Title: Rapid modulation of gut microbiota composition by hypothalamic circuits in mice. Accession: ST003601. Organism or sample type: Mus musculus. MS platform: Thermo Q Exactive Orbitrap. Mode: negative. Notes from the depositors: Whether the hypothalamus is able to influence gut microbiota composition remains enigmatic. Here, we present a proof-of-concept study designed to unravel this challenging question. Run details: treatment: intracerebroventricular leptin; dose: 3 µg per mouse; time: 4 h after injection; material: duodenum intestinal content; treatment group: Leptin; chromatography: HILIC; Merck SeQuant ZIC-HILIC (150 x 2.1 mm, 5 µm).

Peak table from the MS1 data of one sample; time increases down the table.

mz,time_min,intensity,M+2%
515.3044,2.27,1.2e5,-
151.9999,2.27,5.2e4,-
381.2285,2.33,6.2e5,14
253.0178,2.33,5.6e5,-
229.1197,2.33,4.6e5,-
275.0706,2.33,3.3e5,-
376.1438,2.33,3.3e5,-
390.1958,2.33,2.9e5,-
454.2668,2.33,2.6e5,-
330.1673,2.33,2.6e5,-
228.9826,2.33,1.8e5,-
228.9852,2.33,1.8e5,-
215.1041,2.33,1.6e5,-
374.1283,2.33,1.5e5,-
427.2343,2.33,1.2e5,-
249.0077,2.33,1.2e5,-
382.1371,2.33,8.5e4,-
379.0860,2.33,8.2e4,-
645.3294,2.33,7.5e4,-
819.5182,2.38,7.6e5,23
388.1802,2.38,7.4e5,-
429.2133,2.38,7.3e5,-
329.1179,2.38,7.2e5,-
132.8691,2.38,5.0e5,-
295.0494,2.38,4.5e5,-
347.1352,2.38,4.0e5,-
793.5050,2.38,3.5e5,-
503.2132,2.38,3.5e5,-
150.9815,2.38,3.5e5,-
450.1982,2.38,3.4e5,-
178.0004,2.38,3.1e5,-
423.1795,2.38,2.9e5,-
223.0578,2.38,2.9e5,-
289.0201,2.38,2.9e5,-
134.8665,2.38,2.7e5,-
242.9471,2.38,2.5e5,-
351.0184,2.38,2.5e5,-
356.1541,2.38,2.2e5,-
540.3359,2.38,2.2e5,-
417.2136,2.38,2.1e5,-
795.5203,2.38,1.9e5,-
245.1144,2.38,1.9e5,-
244.9439,2.38,1.7e5,-
298.9996,2.38,1.5e5,-
136.8643,2.38,1.4e5,-
152.9786,2.38,1.2e5,-
261.0548,2.38,1.0e5,-
439.0710,2.38,7.6e4,-
248.0235,2.38,5.8e4,-
203.0205,2.44,7.6e5,-
376.1802,2.44,5.1e5,-
334.1331,2.44,3.7e5,-
197.9762,2.44,3.5e5,-
259.0758,2.44,2.5e5,-
495.2232,2.44,2.0e5,-
79.9567,2.44,1.8e5,-
196.0389,2.44,1.7e5,-
373.1509,2.44,1.5e5,-
200.0209,2.44,8.5e4,-
287.1247,2.44,6.7e4,-
121.0308,2.44,5.3e4,-
431.2290,2.49,4.6e5,-
293.0513,2.49,3.9e5,-
538.3199,2.49,2.8e5,-
357.1781,2.49,2.0e5,-
261.0253,2.49,1.3e5,-
109.0420,2.49,5.5e4,-
271.0045,2.55,5.8e5,-
273.0378,2.55,5.6e5,-
381.1362,2.55,3.2e5,-
262.0025,2.55,3.1e5,-
413.2183,2.55,1.5e5,-
389.2183,2.55,1.4e5,-
274.1292,2.55,1.3e5,-
145.0631,2.55,1.2e5,-
102.0207,2.55,1.1e5,-
237.0256,2.55,1.1e5,-
445.2083,2.55,1.1e5,-
279.0355,2.55,1.0e5,-
285.0073,2.55,9.2e4,-
158.0107,2.55,5.1e4,-
175.0622,2.55,5.0e4,-
886.5554,2.55,4.2e4,-
110.0260,2.55,4.0e4,-
143.0361,2.55,3.8e4,-
771.5206,2.60,7.1e5,29
197.0230,2.60,6.7e5,-
105.0205,2.60,6.5e5,-
554.3166,2.60,6.3e5,-
401.2045,2.60,5.5e5,-
145.0518,2.60,5.4e5,-
169.0517,2.60,5.2e5,-
254.0154,2.60,4.8e5,-
83.0255,2.60,4.5e5,-
133.0519,2.60,4.3e5,-
130.9312,2.60,4.2e5,-
128.0189,2.60,4.0e5,-
245.9843,2.60,3.9e5,-
84.0096,2.60,3.7e5,-
154.9998,2.60,3.2e5,-
202.0729,2.60,3.1e5,-
207.0520,2.60,2.9e5,-
259.0223,2.60,2.9e5,-
159.0310,2.60,2.9e5,-
427.1976,2.60,2.8e5,-
144.9246,2.60,2.5e5,-
140.9973,2.60,2.5e5,-
368.1175,2.60,2.3e5,-
221.0308,2.60,2.3e5,-
529.2835,2.60,2.2e5,-
142.0521,2.60,2.2e5,-
251.0596,2.60,2.1e5,-
199.0201,2.60,2.1e5,-
492.2422,2.60,2.0e5,-
136.9926,2.60,2.0e5,-
181.0551,2.60,1.9e5,-
408.1337,2.60,1.7e5,-
304.0861,2.60,1.7e5,-
144.9930,2.60,1.7e5,-
386.1645,2.60,1.6e5,-
118.9054,2.60,1.6e5,-
579.3907,2.60,1.5e5,-
237.0442,2.60,1.5e5,-
265.1477,2.60,1.5e5,-
139.0049,2.60,1.4e5,-
91.0274,2.60,1.4e5,-
464.1997,2.60,1.4e5,-
163.0412,2.60,1.3e5,-
311.1687,2.60,1.3e5,-
348.1489,2.60,1.2e5,-
166.0156,2.60,1.1e5,-
325.1845,2.60,1.1e5,-
63.9925,2.60,1.1e5,-
306.1379,2.60,1.1e5,-
304.1224,2.60,1.1e5,-
72.9933,2.60,1.1e5,-
116.9085,2.60,1.1e5,-
84.9437,2.60,1.0e5,-
332.1174,2.60,9.9e4,-
69.0095,2.60,9.5e4,-
114.0209,2.60,9.5e4,-
126.0210,2.60,9.5e4,-
156.0063,2.60,9.3e4,-
174.0240,2.60,9.2e4,-
138.9719,2.60,8.4e4,-
286.0415,2.60,8.3e4,-
261.0189,2.60,8.2e4,-
545.2782,2.60,8.1e4,-
355.1989,2.60,7.8e4,-
316.1516,2.60,7.4e4,-
432.2071,2.60,7.4e4,-
607.3480,2.60,6.8e4,-
92.9755,2.60,6.6e4,-
152.9971,2.60,6.6e4,-
290.1067,2.66,7.9e5,-
352.1223,2.66,6.8e5,-
250.0681,2.66,6.4e5,-
390.1595,2.66,5.7e5,-
193.0511,2.66,4.5e5,-
246.9919,2.66,4.0e5,-
206.9974,2.66,3.4e5,-
311.0738,2.66,2.9e5,-
301.1404,2.66,2.8e5,-
510.2902,2.66,2.5e5,-
274.0864,2.66,2.4e5,-
362.1643,2.66,2.2e5,-
82.9465,2.66,2.1e5,-
235.0649,2.66,2.0e5,-
124.0780,2.66,1.9e5,-
434.2222,2.66,1.7e5,-
137.0369,2.66,1.7e5,-
471.2421,2.66,1.6e5,-
647.3442,2.66,1.6e5,-
442.0782,2.66,1.5e5,-
233.0128,2.66,1.5e5,-
231.0626,2.66,1.4e5,-
318.1130,2.66,1.4e5,-
513.2524,2.66,1.4e5,-
609.3659,2.66,1.1e5,-
431.1929,2.66,1.1e5,-
172.0085,2.66,7.8e4,-
369.2147,2.66,7.7e4,-
137.0255,2.66,6.5e4,-
165.0204,2.66,6.5e4,-
179.0029,2.71,3.1e5,-
239.9975,2.71,2.9e5,-
188.0571,2.71,9.4e4,-
375.2757,2.71,5.1e4,-
414.1996,2.76,4.0e5,-
419.2289,2.76,4.0e5,-
293.0779,2.76,3.9e5,-
244.0464,2.76,1.4e5,-
112.9911,2.76,7.5e4,-
164.8371,2.76,3.9e4,-
164.0132,2.82,7.2e5,-
175.0257,2.82,7.1e5,-
261.0072,2.82,3.8e5,-
308.0987,2.82,3.6e5,-
191.0319,2.82,2.8e5,-
443.1923,2.82,2.3e5,-
229.0062,2.82,2.1e5,-
138.0572,2.82,2.1e5,-
166.0101,2.82,2.0e5,-
507.2231,2.82,1.9e5,-
174.0418,2.82,1.3e5,-
429.1773,2.82,1.2e5,-
129.0338,2.82,1.1e5,-
318.1019,2.82,1.1e5,-
487.2371,2.82,1.1e5,-
287.0077,2.82,8.8e4,-
344.1829,2.82,8.2e4,-
386.1928,2.82,8.0e4,-
312.0312,2.82,6.8e4,-
182.9760,2.82,6.7e4,-
88.0045,2.82,5.1e4,-
128.9843,2.82,2.4e4,-
336.1487,2.87,3.5e5,-
289.0862,2.87,2.3e5,-
276.0547,2.87,1.9e5,-
381.1010,2.87,1.9e5,-
135.0324,2.87,1.7e5,-
268.9972,2.87,1.7e5,-
278.0992,2.87,1.6e5,-
228.9851,2.87,1.5e5,-
160.8431,2.87,1.4e5,-
501.2888,2.87,1.3e5,-
366.0870,2.87,1.3e5,-
162.8402,2.87,1.3e5,-
251.0801,2.87,1.1e5,-
201.0889,2.87,9.1e4,-
250.0755,2.87,8.5e4,-
187.0260,2.87,6.5e4,-
115.9220,2.87,6.2e4,-
136.0528,2.87,6.0e4,-
170.0549,2.87,5.6e4,-
182.9227,2.87,5.4e4,-
171.0786,2.87,4.2e4,-
129.0318,2.87,4.2e4,-
173.0472,2.87,3.2e4,-
278.1066,2.93,5.3e5,-
509.2752,2.93,3.2e5,-
245.0125,2.93,2.7e5,-
166.0477,2.93,1.8e5,-
210.0569,2.93,1.8e5,-
401.1820,2.93,1.6e5,-
405.2131,2.93,1.4e5,-
197.9906,2.93,1.3e5,-
163.0485,2.93,1.1e5,-
161.0417,2.93,1.0e5,-
208.0458,2.93,9.0e4,-
861.5517,2.93,3.6e4,-
159.0310,2.98,4.8e5,-
303.0027,2.98,4.8e5,-
110.9804,2.98,2.2e5,-
224.8040,2.98,1.9e5,-
133.9930,2.98,1.9e5,-
273.1089,2.98,1.7e5,-
226.8017,2.98,1.4e5,-
267.0750,2.98,1.2e5,-
294.0942,2.98,1.2e5,-
317.0187,2.98,1.1e5,-
755.5248,2.98,3.8e4,-
318.9321,3.03,5.7e5,-
111.9764,3.03,2.5e5,-
624.2531,3.03,2.1e5,-
79.9577,3.03,2.1e5,-
332.9477,3.03,1.8e5,-
193.0361,3.03,1.6e5,-
95.9530,3.03,8.5e4,-
135.0213,3.03,5.1e4,-
146.0371,3.03,4.0e4,-
316.7392,3.09,4.0e5,-
91.9906,3.09,1.6e5,-
229.0876,3.09,3.7e4,-
394.2965,3.20,4.6e5,-
223.0650,3.25,7.1e5,-
512.3079,3.25,6.1e5,-
305.0812,3.25,2.1e5,-
261.0073,3.25,1.8e5,-
373.1734,3.25,1.6e5,-
436.1692,3.25,8.4e4,-
134.0373,3.25,3.6e4,-
723.4985,3.30,7.3e5,14
255.9922,3.30,7.2e5,-
527.2677,3.30,5.7e5,-
174.0240,3.30,5.3e5,-
220.9629,3.30,5.2e5,-
364.1800,3.30,5.1e5,-
528.2631,3.30,4.2e5,-
216.9816,3.30,4.0e5,-
183.0071,3.30,3.5e5,-
554.3164,3.30,3.5e5,-
84.0096,3.30,3.3e5,-
134.8959,3.30,3.3e5,-
128.0705,3.30,3.2e5,-
122.9771,3.30,3.1e5,-
124.5755,3.30,3.1e5,-
231.9320,3.30,3.0e5,-
308.1174,3.30,2.9e5,-
255.0097,3.30,2.4e5,-
323.0595,3.30,2.1e5,-
63.9925,3.30,2.1e5,-
193.0361,3.30,2.0e5,-
404.1753,3.30,2.0e5,-
82.9465,3.30,2.0e5,-
362.1642,3.30,1.9e5,-
556.3325,3.30,1.9e5,-
160.0626,3.30,1.8e5,-
224.0241,3.30,1.7e5,-
72.9932,3.30,1.6e5,-
294.1015,3.30,1.5e5,-
429.2134,3.30,1.4e5,-
376.1439,3.30,1.4e5,-
116.9084,3.30,1.3e5,-
185.0044,3.30,1.3e5,-
747.4973,3.30,1.2e5,-
390.1595,3.30,1.0e5,-
221.0308,3.30,1.0e5,-
127.0162,3.30,9.9e4,-
721.4823,3.30,9.6e4,-
136.8929,3.30,8.9e4,-
125.0005,3.30,8.7e4,-
162.0569,3.30,8.2e4,-
84.9912,3.30,7.9e4,-
433.2083,3.30,7.6e4,-
158.0106,3.30,6.8e4,-
164.0129,3.30,5.2e4,-
85.0048,3.30,5.2e4,-
151.9999,3.30,5.0e4,-
120.9026,3.30,5.0e4,-
164.9873,3.36,6.3e5,-
296.9816,3.36,4.0e5,-
210.0084,3.36,4.0e5,-
444.2070,3.36,3.8e5,-
130.9312,3.36,3.8e5,-
318.1019,3.36,3.6e5,-
510.2883,3.36,3.4e5,-
445.2086,3.36,3.4e5,-
379.2129,3.36,3.4e5,-
159.0310,3.36,3.3e5,-
265.1476,3.36,2.9e5,-
541.2828,3.36,2.9e5,-
325.1844,3.36,2.7e5,-
311.1686,3.36,2.5e5,-
310.9317,3.36,2.5e5,-
406.1546,3.36,2.3e5,-
120.9978,3.36,2.3e5,-
88.9886,3.36,2.2e5,-
334.1330,3.36,2.2e5,-
339.0547,3.36,2.2e5,-
690.3191,3.36,2.1e5,-
633.3660,3.36,1.9e5,-
529.2838,3.36,1.8e5,-
190.0189,3.36,1.6e5,-
133.0519,3.36,1.5e5,-
145.0518,3.36,1.5e5,-
719.4668,3.36,1.5e5,-
271.0045,3.36,1.5e5,-
339.2004,3.36,1.5e5,-
107.9951,3.36,1.4e5,-
139.0049,3.36,1.4e5,-
484.2739,3.36,1.4e5,-
124.0165,3.36,1.4e5,-
349.0028,3.36,1.3e5,-
118.9054,3.36,1.3e5,-
84.9436,3.36,1.3e5,-
297.1531,3.36,1.2e5,-
550.2833,3.36,1.1e5,-
309.1744,3.36,1.1e5,-
167.0394,3.36,1.0e5,-
395.2077,3.36,1.0e5,-
352.1075,3.36,1.0e5,-
62.9853,3.36,1.0e5,-
100.0049,3.36,9.9e4,-
225.0885,3.36,9.6e4,-
401.1820,3.36,9.6e4,-
114.0209,3.36,9.2e4,-
179.0359,3.36,8.8e4,-
159.0674,3.36,7.8e4,-
157.8731,3.36,7.4e4,-
156.0063,3.36,7.3e4,-
482.2572,3.36,7.0e4,-
118.0173,3.36,6.4e4,-
191.0204,3.36,5.5e4,-
249.0073,3.36,3.7e4,-
241.0124,3.41,6.8e5,-
262.0679,3.41,5.2e5,-
169.0517,3.41,4.5e5,-
238.0216,3.41,3.9e5,-
259.0224,3.41,2.9e5,-
318.1130,3.41,2.8e5,-
685.3407,3.41,2.4e5,-
218.9974,3.41,2.2e5,-
243.0093,3.41,2.2e5,-
183.0341,3.41,2.0e5,-
135.0326,3.41,1.8e5,-
208.9864,3.41,1.4e5,-
171.0440,3.41,1.2e5,-
336.1122,3.41,8.5e4,-
279.1019,3.41,8.2e4,-
